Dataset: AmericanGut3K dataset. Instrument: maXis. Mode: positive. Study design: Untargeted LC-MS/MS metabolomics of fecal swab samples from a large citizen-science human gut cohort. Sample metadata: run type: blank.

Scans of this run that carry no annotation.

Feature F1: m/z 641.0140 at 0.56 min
MZ | RA
:-: | :-:
568.6880 | 999
403.0467 | 803
296.9434 | 717
603.1947 | 586
282.8863 | 521
461.8846 | 456
637.9813 | 456
597.8342 | 434
442.7304 | 413
499.2805 | 413
281.0775 | 391
374.9597 | 391
479.9789 | 391
512.7773 | 391
540.0028 | 369
125.9949 | 348

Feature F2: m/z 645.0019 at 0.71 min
MZ | RA
:-: | :-:
645.0069 | 999
446.0802 | 486
609.0201 | 308
583.7230 | 262
639.8675 | 252
270.9717 | 243
383.9144 | 233
540.0119 | 196
629.0604 | 196
320.9406 | 187
235.9776 | 177
608.7117 | 177
516.8146 | 168
625.7841 | 168
602.0195 | 159

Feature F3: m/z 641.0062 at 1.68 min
MZ | RA
:-: | :-:
602.0257 | 999
457.9782 | 553
606.0594 | 500
403.7823 | 482
354.8617 | 410
560.9324 | 410
638.4380 | 410
355.9473 | 392
455.9794 | 392
538.0239 | 375
330.9402 | 357
482.7681 | 339
546.9771 | 339
579.0729 | 339
333.9418 | 321
593.1716 | 321
506.8131 | 303

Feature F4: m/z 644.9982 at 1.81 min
MZ | RA
:-: | :-:
582.8989 | 999
448.7953 | 861
413.7906 | 827
552.8508 | 792
599.7778 | 792
150.9700 | 689
226.9504 | 654
307.9517 | 654
602.0658 | 654
421.9839 | 620
640.9922 | 620
265.9510 | 586
520.7421 | 551
520.9109 | 551
538.7925 | 551

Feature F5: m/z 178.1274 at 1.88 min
MZ | RA
:-: | :-:
178.1248 | 999
119.0479 | 312
120.0545 | 90
130.9907 | 77
130.9686 | 45
135.9458 | 45
150.0141 | 41

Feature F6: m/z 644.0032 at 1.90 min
MZ | RA
:-: | :-:
644.0032 | 999
641.0082 | 121
602.0230 | 113
246.9200 | 71
566.9872 | 63
371.1371 | 61
617.9990 | 61
480.0037 | 57
312.7494 | 54
641.5048 | 52
263.9996 | 50
270.0286 | 46
333.0084 | 44
583.0056 | 44
414.9613 | 42
558.9363 | 40
510.8907 | 38
232.0529 | 34

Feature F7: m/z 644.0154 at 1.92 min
MZ | RA
:-: | :-:
644.0079 | 999
641.0110 | 170
602.0139 | 169
518.0764 | 70
202.9702 | 56
481.9297 | 49
500.9707 | 48
500.0020 | 39
579.9048 | 39
346.8473 | 36
371.9670 | 34
613.7621 | 34
424.7337 | 32
515.0804 | 32
573.8469 | 31
548.7445 | 29
519.0186 | 27

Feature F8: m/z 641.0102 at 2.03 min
MZ | RA
:-: | :-:
641.0103 | 999
602.0000 | 623
522.9389 | 435
555.5534 | 396
583.0433 | 376
406.1479 | 366
588.8433 | 317
351.9620 | 297
402.8615 | 297
615.1466 | 277
127.9876 | 267
338.8134 | 267
344.9575 | 267
441.0504 | 257
580.1494 | 247
622.6323 | 237
582.8279 | 228
503.1845 | 218

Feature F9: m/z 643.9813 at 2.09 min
MZ | RA
:-: | :-:
641.0150 | 999
602.0102 | 447
471.8183 | 355
600.9644 | 355
309.0124 | 328
411.7615 | 328
330.9881 | 315
159.8449 | 302
518.1883 | 289
286.8369 | 263
617.3629 | 263
329.9132 | 250
342.8355 | 250
254.9210 | 237
352.2614 | 237
607.7822 | 237
245.9296 | 210
258.8685 | 210

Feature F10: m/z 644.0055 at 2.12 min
MZ | RA
:-: | :-:
644.0037 | 999
641.0020 | 291
602.0194 | 282
627.5941 | 100
391.9832 | 97
641.5099 | 94
416.8251 | 88
642.4865 | 81
309.9483 | 78
372.9754 | 75
639.9717 | 72
563.0201 | 69
480.7180 | 66
186.9982 | 63
229.0875 | 63
248.9706 | 63
499.9793 | 63
544.6545 | 63

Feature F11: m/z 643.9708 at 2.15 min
MZ | RA
:-: | :-:
641.0181 | 999
372.3067 | 555
641.5059 | 506
337.2113 | 419
523.4295 | 370
602.0263 | 370
641.8616 | 370
133.0470 | 321
291.9407 | 321
439.9893 | 296
316.8508 | 284
293.9242 | 271
434.7990 | 271
459.9684 | 271
603.5876 | 271
226.9480 | 247
412.7694 | 247
529.7629 | 247

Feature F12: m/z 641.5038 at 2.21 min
MZ | RA
:-: | :-:
602.0178 | 999
538.7964 | 946
613.9826 | 864
468.3147 | 837
517.9929 | 837
212.0810 | 810
582.0156 | 810
140.0639 | 729
567.8223 | 729
603.0220 | 729
388.8606 | 702
494.2093 | 702
458.9593 | 648
388.0902 | 621
376.8370 | 567
263.9390 | 540
380.9775 | 513
543.0109 | 486

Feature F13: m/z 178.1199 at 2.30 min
MZ | RA
:-: | :-:
178.1229 | 999
119.0512 | 132
155.9724 | 91
136.9302 | 78
138.0053 | 69
124.0849 | 59
125.9654 | 56
119.0250 | 44
158.9643 | 42

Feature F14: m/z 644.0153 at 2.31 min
MZ | RA
:-: | :-:
644.0106 | 999
602.0209 | 101
297.9966 | 67
641.0035 | 63
583.3226 | 60
631.0471 | 58
270.9383 | 56
588.4736 | 56
283.9567 | 51
333.9685 | 51
637.9803 | 48
498.0000 | 44
622.0016 | 44
264.9331 | 43
556.3295 | 43
435.9739 | 41
540.0201 | 39
161.9853 | 38

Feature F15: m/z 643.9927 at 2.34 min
MZ | RA
:-: | :-:
602.0236 | 999
641.0112 | 942
641.5066 | 735
506.9417 | 678
308.9874 | 659
592.1509 | 641
205.0332 | 622
392.9706 | 584
287.0846 | 546
432.2963 | 546
461.8264 | 546
540.0073 | 528
600.0182 | 490
264.9335 | 452
373.9703 | 452
557.8797 | 433
330.7850 | 415
334.9980 | 415

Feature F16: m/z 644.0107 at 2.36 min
MZ | RA
:-: | :-:
644.0082 | 999
641.0062 | 134
602.0324 | 67
641.5175 | 61
353.9608 | 42
611.8016 | 41
443.8880 | 39
308.8297 | 34
456.9649 | 34
146.9691 | 32
581.2848 | 32
618.9374 | 30
418.0160 | 29
582.0336 | 29
601.9793 | 29
289.9443 | 27
393.1211 | 27
511.8875 | 27

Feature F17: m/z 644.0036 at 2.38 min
MZ | RA
:-: | :-:
640.9981 | 999
602.0388 | 886
480.8319 | 863
308.7032 | 704
294.9892 | 591
416.7276 | 591
475.9272 | 568
228.9064 | 522
455.9781 | 500
248.9745 | 477
583.9315 | 454
246.9869 | 432
426.8229 | 432
579.9124 | 432
603.9243 | 409
542.0065 | 386
604.9554 | 386
159.0011 | 363

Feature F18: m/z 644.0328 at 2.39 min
MZ | RA
:-: | :-:
602.0113 | 999
641.0093 | 856
641.4866 | 761
603.0161 | 618
561.9968 | 476
492.8455 | 416
576.9733 | 404
161.1345 | 369
185.9483 | 369
320.8481 | 333
410.9934 | 333
438.8427 | 321
584.8362 | 309
259.1480 | 297
238.9088 | 262
538.9418 | 262
353.9475 | 250
432.9683 | 250

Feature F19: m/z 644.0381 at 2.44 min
MZ | RA
:-: | :-:
441.7808 | 999
602.0383 | 979
641.0004 | 816
228.9543 | 652
295.1137 | 652
430.8951 | 652
572.3486 | 612
289.9348 | 591
581.9514 | 591
283.9210 | 530
548.2035 | 510
605.8074 | 510
579.6552 | 489
442.9107 | 469
562.8966 | 469
473.8087 | 448
514.8851 | 448
541.1517 | 448

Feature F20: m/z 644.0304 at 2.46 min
MZ | RA
:-: | :-:
641.0034 | 999
642.0076 | 466
602.0269 | 280
639.9845 | 280
485.8944 | 233
519.9966 | 206
521.0118 | 206
580.9307 | 186
543.0090 | 166
468.7158 | 160
582.0367 | 160
626.2062 | 153
313.0550 | 146
467.8040 | 146
470.9424 | 146
263.9508 | 140
434.9836 | 140
311.9489 | 133

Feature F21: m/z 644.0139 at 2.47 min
MZ | RA
:-: | :-:
644.0085 | 999
641.0104 | 135
602.0380 | 133
641.5001 | 88
79.0221 | 57
538.0129 | 50
586.6157 | 45
606.4955 | 45
457.0423 | 37
605.8403 | 35
254.8760 | 34
462.8911 | 34
512.7781 | 34
616.8640 | 32
248.9321 | 31
523.0723 | 31
533.1019 | 31
562.0093 | 31

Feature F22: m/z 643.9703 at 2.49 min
MZ | RA
:-: | :-:
641.0166 | 999
524.1025 | 536
602.0247 | 512
256.8767 | 439
472.8661 | 402
372.9956 | 390
490.9093 | 390
588.2732 | 353
603.0420 | 329
619.8757 | 329
437.9677 | 305
582.9997 | 292
586.3845 | 292
590.4337 | 280
466.9525 | 268
477.9974 | 268
607.8972 | 256
394.3236 | 244

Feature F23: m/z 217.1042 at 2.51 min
MZ | RA
:-: | :-:
217.1046 | 999
194.9468 | 150
85.0615 | 85
136.9283 | 80
204.1378 | 80
153.9737 | 78
162.9924 | 75
215.1324 | 75
128.9849 | 72
196.0528 | 72
133.9131 | 70
181.1156 | 62
192.8796 | 57
161.0949 | 41

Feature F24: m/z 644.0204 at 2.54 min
MZ | RA
:-: | :-:
644.0117 | 999
640.9997 | 266
539.8615 | 136
438.9540 | 101
555.9582 | 98
346.8993 | 95
373.9737 | 95
453.7921 | 89
606.6456 | 89
248.9809 | 82
306.9807 | 82
495.7022 | 82
525.8716 | 82
597.0447 | 82
602.0069 | 79
346.9619 | 76
391.9706 | 76
531.6204 | 76

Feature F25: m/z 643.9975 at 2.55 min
MZ | RA
:-: | :-:
603.0341 | 999
641.5034 | 999
547.8278 | 700
185.9520 | 660
622.0275 | 620
614.3653 | 579
432.9768 | 539
640.9769 | 539
294.8705 | 500
551.9869 | 480
552.1638 | 460
129.0631 | 440
468.8521 | 440
602.0062 | 440
315.7807 | 400
361.8649 | 400
458.8300 | 400
581.0387 | 400

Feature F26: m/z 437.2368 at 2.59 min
MZ | RA
:-: | :-:
437.2368 | 999
394.9793 | 56
352.3500 | 47
368.8810 | 43
400.8104 | 43
191.0835 | 40
394.4688 | 40
117.9984 | 38
249.8216 | 36
351.9302 | 33
218.8344 | 32
196.9468 | 31
327.8955 | 31
399.8817 | 31
302.9655 | 29
177.1636 | 27
302.1724 | 25
370.8089 | 25

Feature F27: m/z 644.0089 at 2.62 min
MZ | RA
:-: | :-:
644.0106 | 999
243.9410 | 157
509.4895 | 111
641.4849 | 96
641.0114 | 85
577.3885 | 83
528.9434 | 81
581.9592 | 68
311.9558 | 64
269.9412 | 62
288.9316 | 60
105.0719 | 57
317.0694 | 55
390.8138 | 55
569.9061 | 55
604.4243 | 55
595.7263 | 53
580.9316 | 51

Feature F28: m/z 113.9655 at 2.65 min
MZ | RA
:-: | :-:
90.9472 | 999
113.9629 | 813
108.9593 | 473
100.9434 | 380

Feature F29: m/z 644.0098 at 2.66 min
MZ | RA
:-: | :-:
644.0170 | 999
641.0052 | 283
602.0205 | 185
320.1094 | 112
368.9861 | 95
556.8115 | 87
602.0809 | 84
349.0107 | 78
334.9592 | 76
333.1420 | 73
410.3129 | 73
391.9714 | 70
186.9228 | 67
282.8597 | 67
637.9462 | 67
640.9442 | 67
516.9594 | 62
542.6593 | 62

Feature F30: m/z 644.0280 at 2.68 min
MZ | RA
:-: | :-:
602.0245 | 999
641.5002 | 963
641.0104 | 872
626.9126 | 727
508.0701 | 636
372.9125 | 545
622.0266 | 527
294.8557 | 508
565.7198 | 472
427.0038 | 454
302.9138 | 418
621.8952 | 400
418.8765 | 381
460.9492 | 381
262.9117 | 363
463.8027 | 363
642.3970 | 363
320.8061 | 345

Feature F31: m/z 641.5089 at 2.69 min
MZ | RA
:-: | :-:
582.0224 | 999
152.9400 | 880
328.6650 | 880
311.0063 | 832
603.0343 | 809
206.9707 | 761
539.0377 | 761
536.9286 | 737
622.0300 | 714
396.7922 | 571
602.0211 | 571
458.7308 | 547
494.9281 | 547
518.0032 | 500
548.8689 | 500
360.1268 | 476
246.9220 | 452
238.9410 | 404

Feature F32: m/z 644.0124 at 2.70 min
MZ | RA
:-: | :-:
644.0107 | 999
641.0062 | 154
603.0209 | 90
641.5055 | 90
254.9253 | 65
602.0206 | 55
408.8465 | 45
582.0035 | 44
622.6273 | 42
637.9767 | 42
582.0646 | 38
285.0057 | 37
196.9705 | 34
331.9569 | 31
494.4742 | 31
525.7661 | 31
582.9602 | 31
244.8727 | 30

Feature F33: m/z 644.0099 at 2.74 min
MZ | RA
:-: | :-:
644.0049 | 999
640.9980 | 245
602.0280 | 164
641.5017 | 136
159.0314 | 111
170.0826 | 109
524.8300 | 106
169.0293 | 92
397.0310 | 81
472.0860 | 81
300.9982 | 78
570.5952 | 78
617.9724 | 78
380.8259 | 75
436.7191 | 75
466.9622 | 75
476.8294 | 75
468.4445 | 70

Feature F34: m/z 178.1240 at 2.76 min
MZ | RA
:-: | :-:
178.1241 | 999
119.0478 | 227
91.0506 | 95
156.0357 | 74
112.9933 | 61
153.9367 | 55

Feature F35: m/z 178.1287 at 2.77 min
MZ | RA
:-: | :-:
167.0269 | 999
119.0490 | 967
79.0499 | 935
159.9696 | 870
172.9489 | 870
154.0180 | 838
150.9454 | 709
155.9704 | 709
168.9801 | 709
131.0071 | 613
133.0685 | 516
135.9459 | 516

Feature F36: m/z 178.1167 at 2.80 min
MZ | RA
:-: | :-:
119.0470 | 999
146.9602 | 547
149.0136 | 369
91.0531 | 345
136.9296 | 285
150.9495 | 238
84.9603 | 202

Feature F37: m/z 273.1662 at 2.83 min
MZ | RA
:-: | :-:
273.1659 | 999
86.0958 | 121
160.0080 | 80
107.0678 | 73
227.1644 | 69
249.0171 | 69
262.8980 | 62
266.9585 | 62
189.1605 | 55

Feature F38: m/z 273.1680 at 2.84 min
MZ | RA
:-: | :-:
273.1663 | 999
228.9554 | 75
220.9022 | 69
153.0053 | 64
271.2568 | 64
203.9948 | 61
254.8497 | 58
143.0060 | 55
170.9161 | 47
252.0872 | 47
250.0649 | 44
268.9746 | 44

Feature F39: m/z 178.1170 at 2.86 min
MZ | RA
:-: | :-:
119.0509 | 999
108.0234 | 786
131.0007 | 680
91.0555 | 595
149.0188 | 531
153.9520 | 468
117.0058 | 446

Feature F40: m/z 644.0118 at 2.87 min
MZ | RA
:-: | :-:
644.0147 | 999
641.0064 | 298
641.5277 | 123
602.0057 | 83
342.9638 | 80
583.0037 | 80
313.8371 | 73
186.9622 | 71
313.9761 | 71
642.0260 | 71
517.8911 | 68
566.4308 | 64
291.9497 | 61
439.9842 | 57
277.0768 | 54
458.2151 | 54
537.7616 | 54
600.9255 | 54

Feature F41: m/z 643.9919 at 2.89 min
MZ | RA
:-: | :-:
640.9990 | 999
641.5020 | 293
582.0088 | 230
525.8934 | 226
354.7811 | 154
371.0683 | 154
622.0309 | 154
343.8784 | 149
506.7963 | 149
622.9321 | 134
597.8687 | 130
217.0792 | 125
550.9429 | 125
228.9690 | 120
265.8717 | 115
309.1624 | 115
594.9644 | 115
598.8083 | 115

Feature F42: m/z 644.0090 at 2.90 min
MZ | RA
:-: | :-:
644.0181 | 999
641.0030 | 162
602.0358 | 101
318.2280 | 94
476.0031 | 89
582.0050 | 87
576.4414 | 82
623.0314 | 82
494.4543 | 73
642.0062 | 71
424.7676 | 69
598.9440 | 64
398.9627 | 62
120.9832 | 59
428.9833 | 59
641.1258 | 55
376.9641 | 53
520.7518 | 53

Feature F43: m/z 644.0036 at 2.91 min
MZ | RA
:-: | :-:
644.0082 | 999
562.0086 | 125
384.4078 | 119
581.4780 | 92
297.8435 | 77
640.9877 | 77
488.3849 | 70
280.0255 | 66
576.5226 | 57
602.0118 | 57
641.5053 | 57
622.0273 | 55
603.0197 | 50
523.9590 | 48
224.9589 | 44
557.0362 | 44
589.6810 | 44
176.9917 | 42

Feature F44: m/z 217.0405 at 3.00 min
MZ | RA
:-: | :-:
194.9433 | 999
90.9795 | 837
145.9709 | 810
80.9453 | 756
171.9274 | 729
133.9234 | 675
99.9861 | 567
151.9355 | 540
201.1498 | 513
192.9680 | 486

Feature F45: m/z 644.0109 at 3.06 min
MZ | RA
:-: | :-:
644.0118 | 999
640.9922 | 126
641.0302 | 90
602.0220 | 81
619.9686 | 68
603.0071 | 57
520.8823 | 50
606.3588 | 50
393.9248 | 48
546.0406 | 41
509.9543 | 39
566.9752 | 39
641.5132 | 39
411.8034 | 38
473.5130 | 38
521.0566 | 38
585.7770 | 38
521.9826 | 36

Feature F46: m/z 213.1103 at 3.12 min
MZ | RA
:-: | :-:
213.1113 | 999
195.1231 | 191
149.9394 | 92
97.0644 | 69
200.0443 | 69
173.0285 | 67
177.0038 | 64
194.0151 | 60
167.9509 | 53
172.9735 | 53
147.9446 | 51
119.0192 | 44
190.0367 | 44
115.0735 | 39

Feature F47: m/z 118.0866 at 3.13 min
MZ | RA
:-: | :-:
118.0866 | 999
117.0698 | 120
117.9629 | 35

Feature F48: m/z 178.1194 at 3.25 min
MZ | RA
:-: | :-:
178.1224 | 999
119.0490 | 193
151.1061 | 72
98.9751 | 65
136.9330 | 55
91.0524 | 51
141.9542 | 48
154.9402 | 48

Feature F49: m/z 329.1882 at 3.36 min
MZ | RA
:-: | :-:
263.9390 | 999
133.0615 | 902
168.1167 | 902
250.9990 | 877
282.8872 | 829
243.0789 | 756
246.0039 | 756
189.0203 | 658
255.0941 | 585
261.0022 | 585
117.0779 | 561
327.1773 | 561
224.1213 | 536
165.0238 | 512
135.1069 | 488
287.9210 | 439
246.9902 | 390
309.2549 | 390

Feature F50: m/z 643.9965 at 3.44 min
MZ | RA
:-: | :-:
641.0055 | 999
275.0648 | 424
239.9942 | 412
602.0255 | 387
449.5180 | 362
515.7795 | 362
602.4324 | 350
618.8094 | 350
554.8580 | 337
383.3779 | 325
514.1818 | 325
569.0616 | 325
271.9192 | 312
331.2055 | 312
615.8436 | 312
394.8383 | 300
469.2293 | 300
270.9795 | 262

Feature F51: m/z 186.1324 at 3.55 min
MZ | RA
:-: | :-:
163.1153 | 999
186.1296 | 336
181.1240 | 289
181.9513 | 151
75.0258 | 121
145.1041 | 116
163.0047 | 77
128.9485 | 74
105.9382 | 66
81.0699 | 63
143.9555 | 58
79.0196 | 55
121.0688 | 55

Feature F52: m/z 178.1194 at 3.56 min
MZ | RA
:-: | :-:
178.1222 | 999
119.0506 | 370
129.0742 | 69
150.0122 | 69
168.0285 | 69
172.9490 | 60
154.9424 | 54

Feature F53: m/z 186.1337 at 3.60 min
MZ | RA
:-: | :-:
163.1151 | 999
181.1277 | 390
127.0957 | 183
186.1301 | 136
75.0256 | 121
141.9975 | 121
164.1188 | 109
156.9902 | 106
111.0448 | 95
117.9754 | 80
163.9572 | 80
182.1077 | 80
152.1333 | 74
164.0089 | 74
135.0859 | 71
174.9799 | 50

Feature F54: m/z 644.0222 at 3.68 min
MZ | RA
:-: | :-:
493.9977 | 999
332.2337 | 785
346.9581 | 737
446.8244 | 713
212.9143 | 690
566.0148 | 666
640.9919 | 666
582.9488 | 642
556.4834 | 594
188.0067 | 523
415.9564 | 523
602.0220 | 523
569.1041 | 500
80.9488 | 476
495.9572 | 476
330.9289 | 452
197.1851 | 428
578.9792 | 428

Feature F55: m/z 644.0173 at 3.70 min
MZ | RA
:-: | :-:
644.0164 | 999
353.7722 | 103
262.9003 | 87
639.1552 | 87
584.9057 | 77
408.7501 | 74
543.9916 | 74
602.0438 | 74
219.0753 | 71
348.8880 | 71
370.9968 | 71
430.6547 | 71
441.8291 | 71
125.9599 | 64
334.9604 | 64
335.8357 | 64
258.9322 | 61
642.0995 | 61

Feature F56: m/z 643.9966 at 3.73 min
MZ | RA
:-: | :-:
644.0042 | 999
602.0262 | 185
641.0193 | 106
518.0273 | 91
582.0150 | 91
619.0895 | 89
248.9154 | 84
160.9882 | 79
382.8647 | 76
254.9659 | 66
636.8635 | 64
606.0595 | 59
355.0904 | 57
253.0107 | 54
319.9189 | 54
552.4247 | 54
239.9927 | 49
484.9901 | 49

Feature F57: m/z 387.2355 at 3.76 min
MZ | RA
:-: | :-:
387.2373 | 999
385.2292 | 119
276.0394 | 104
252.8939 | 96
290.9304 | 85
385.2748 | 85
178.9662 | 82
296.9322 | 82
247.0615 | 76
317.9890 | 76
306.0378 | 73
344.8827 | 73
227.1794 | 62
348.9572 | 62
304.9361 | 59
316.9254 | 59
313.1462 | 56
368.2016 | 56

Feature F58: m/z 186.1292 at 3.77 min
MZ | RA
:-: | :-:
163.1147 | 999
181.1266 | 260
186.1310 | 209
181.9506 | 135
84.9579 | 133
79.0198 | 120
114.9705 | 120
145.1028 | 111
161.9801 | 95
107.0557 | 80
127.1011 | 80
89.0388 | 71
162.0058 | 67
145.0575 | 64
123.9623 | 60
182.1263 | 60
102.9677 | 58
164.1198 | 58

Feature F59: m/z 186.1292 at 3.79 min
MZ | RA
:-: | :-:
163.1141 | 999
181.1255 | 235
145.1022 | 187
158.0187 | 155
186.1304 | 145
164.1235 | 139
135.0819 | 122
133.9804 | 116
144.9688 | 103
140.0678 | 97
180.9891 | 93
166.9928 | 90
181.0803 | 90
150.1242 | 87
90.0395 | 77
163.9430 | 77
75.0252 | 71
116.9675 | 71

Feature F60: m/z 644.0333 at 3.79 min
MZ | RA
:-: | :-:
640.9946 | 999
393.9681 | 899
568.6937 | 674
533.0124 | 649
622.9203 | 599
610.0222 | 574
519.3896 | 550
604.0289 | 550
219.1446 | 524
219.0745 | 500
309.9518 | 500
450.9330 | 500
486.9993 | 500
507.0417 | 500
210.9546 | 474
503.0984 | 474
341.1992 | 449
356.0875 | 449

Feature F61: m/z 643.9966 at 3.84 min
MZ | RA
:-: | :-:
644.0051 | 999
602.0374 | 303
640.9860 | 192
352.0119 | 108
502.8734 | 108
438.0392 | 101
462.1440 | 101
249.1042 | 91
272.9016 | 91
487.1154 | 91
286.8961 | 87
171.9552 | 84
223.8589 | 84
541.2616 | 77
536.7722 | 74
261.0983 | 71
641.3343 | 64
317.0705 | 61

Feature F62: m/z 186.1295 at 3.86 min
MZ | RA
:-: | :-:
163.1152 | 999
181.1298 | 253
186.1291 | 155
127.0952 | 129
161.9693 | 74
164.1118 | 72
84.9579 | 64
154.9611 | 62
163.9395 | 62
182.1264 | 60
165.1112 | 57
128.9496 | 55
145.9246 | 50
118.9378 | 43
143.0867 | 38

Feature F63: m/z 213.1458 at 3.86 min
MZ | RA
:-: | :-:
213.1470 | 999
168.0839 | 108
169.0459 | 101
184.9724 | 92
90.8910 | 89
177.1261 | 89
190.9669 | 79
196.1260 | 79
131.9325 | 70
151.9380 | 70
186.9240 | 70
84.9604 | 67
162.0113 | 63
172.9599 | 57
195.1310 | 57

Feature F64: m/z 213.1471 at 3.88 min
MZ | RA
:-: | :-:
213.1476 | 999
149.9381 | 124
191.0780 | 86
149.8990 | 70
181.0097 | 62
137.0604 | 58
195.1261 | 56
143.0889 | 46

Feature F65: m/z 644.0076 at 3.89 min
MZ | RA
:-: | :-:
644.0068 | 999
602.0273 | 123
603.5675 | 104
307.0019 | 99
136.0067 | 89
350.1966 | 87
316.0070 | 82
125.0356 | 77
612.9238 | 77
617.5633 | 77
641.0150 | 75
614.7960 | 65
262.0618 | 63
378.7820 | 63
624.9150 | 63
313.0455 | 60
456.8898 | 60
622.8358 | 60

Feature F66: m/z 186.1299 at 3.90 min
MZ | RA
:-: | :-:
163.1134 | 999
145.1043 | 110
164.1200 | 108
181.1220 | 84
153.9594 | 76
127.1006 | 69
179.9891 | 69
75.0237 | 54
79.0207 | 54
83.0840 | 54
144.0955 | 50
178.9962 | 50
181.9509 | 50
93.0368 | 45
153.0831 | 43
125.0573 | 41
116.0702 | 39
126.9721 | 39

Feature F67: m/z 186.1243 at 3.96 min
MZ | RA
:-: | :-:
163.1150 | 999
181.1277 | 352
127.0909 | 173
149.1338 | 66
114.9720 | 55
118.9700 | 55
164.1153 | 55
183.1077 | 55
181.9755 | 52
164.9452 | 48
128.9520 | 47
144.9634 | 43
145.0745 | 42
94.9988 | 40
117.9827 | 40
163.9434 | 40
145.1028 | 38
162.0069 | 38

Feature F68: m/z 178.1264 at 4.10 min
MZ | RA
:-: | :-:
178.1241 | 999
119.0486 | 107
172.9515 | 92
91.0558 | 80
133.1008 | 77
119.0291 | 75
92.0565 | 65
155.9701 | 62
154.9372 | 60
127.1119 | 55

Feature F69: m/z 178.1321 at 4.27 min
MZ | RA
:-: | :-:
119.0463 | 999
120.0540 | 440
119.9518 | 321
172.9536 | 285
84.9598 | 226

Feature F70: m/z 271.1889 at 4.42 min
MZ | RA
:-: | :-:
271.1899 | 999
143.9926 | 119
243.8956 | 109
149.1306 | 89
99.9877 | 85
268.9998 | 82
252.2315 | 68

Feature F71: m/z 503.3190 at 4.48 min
MZ | RA
:-: | :-:
503.3185 | 999
143.9975 | 135
174.9725 | 106
247.9339 | 106
312.0230 | 106
371.9507 | 93
191.0548 | 90
441.1046 | 86
298.9409 | 77
427.0495 | 77
177.0041 | 74
99.9879 | 70
118.0967 | 70
500.3788 | 70
310.2232 | 67
436.7307 | 67
438.0038 | 64
230.1443 | 61

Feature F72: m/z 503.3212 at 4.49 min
MZ | RA
:-: | :-:
503.3228 | 999
235.0493 | 109
191.1034 | 95
315.0304 | 95
175.1224 | 92
474.9127 | 88
278.9208 | 82
99.9857 | 78
154.0237 | 78
294.1777 | 78
455.0768 | 75
290.9060 | 54
296.9119 | 54
447.8206 | 54

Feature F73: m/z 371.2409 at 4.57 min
MZ | RA
:-: | :-:
371.2407 | 999
358.0103 | 164
347.8532 | 116
349.0090 | 109
325.8487 | 105
236.7337 | 102
118.0420 | 82
260.9934 | 80
313.1240 | 75
339.7460 | 75
90.9765 | 73
99.9975 | 73
307.9984 | 71
306.0287 | 68
329.0010 | 68
338.9885 | 68
351.9719 | 68
334.9798 | 66

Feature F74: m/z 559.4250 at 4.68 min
MZ | RA
:-: | :-:
175.1297 | 999
117.0917 | 733
542.4092 | 542
291.2176 | 390
541.3920 | 390
559.4236 | 390
476.2156 | 295
226.8340 | 285
118.0967 | 276
134.0244 | 266
302.9928 | 257
293.1573 | 238
525.0342 | 228
521.0818 | 219
171.1058 | 209
513.9218 | 209
251.1481 | 200
493.1957 | 200
